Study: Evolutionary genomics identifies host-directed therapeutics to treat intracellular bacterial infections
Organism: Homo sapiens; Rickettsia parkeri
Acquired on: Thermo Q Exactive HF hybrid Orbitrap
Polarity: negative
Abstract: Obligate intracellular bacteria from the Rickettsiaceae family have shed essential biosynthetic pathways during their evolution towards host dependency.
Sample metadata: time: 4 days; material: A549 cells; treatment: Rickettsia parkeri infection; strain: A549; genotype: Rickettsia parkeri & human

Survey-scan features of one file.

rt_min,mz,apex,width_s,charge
5.53,530.3025,9.7e4,2,-
5.54,341.0674,1.3e5,5,-
5.54,126.8808,1.1e5,5,-
5.54,409.2362,9.7e4,7,1
5.55,450.2628,2.9e5,6,1
5.55,90.9872,2.1e5,6,-
5.56,195.8108,4.0e5,15,-
5.56,259.8161,1.7e5,15,-
5.56,480.3099,1.0e6,5,1
5.56,189.8580,6.8e5,13,-
5.56,197.8078,5.6e5,15,-
5.56,255.8222,5.0e5,16,-
5.56,199.8049,2.6e5,12,-
5.56,91.0193,2.3e5,4,-
5.57,61.9882,1.0e6,2,-
5.57,257.8192,4.8e5,16,-
5.57,497.1676,4.5e5,4,-
5.57,126.8808,1.2e5,1,-
5.57,141.8679,1.2e5,12,-
5.57,248.0800,6.9e5,4,2
5.57,170.9968,5.1e5,14,-
5.57,464.3149,1.5e5,3,1
5.58,526.3517,4.7e5,4,-
5.58,187.8610,1.1e6,13,-
5.58,485.3380,3.6e5,4,1
5.58,498.1707,1.3e5,4,-
5.58,240.9107,1.2e5,14,-
5.58,214.8795,9.5e4,14,-
5.58,478.2941,6.9e5,6,1
5.58,191.8550,1.2e5,12,-
5.58,462.2994,1.0e5,3,1
5.58,258.9158,9.3e4,13,-
5.60,136.9097,1.0e5,13,-
5.60,265.0190,1.4e5,6,-
5.60,126.8808,1.3e5,2,-
5.60,166.8331,1.1e5,14,-
5.60,512.2993,9.2e4,3,1
5.61,214.0218,1.8e5,7,-
5.61,500.2786,1.5e5,3,1
5.63,241.0722,1.3e5,4,2
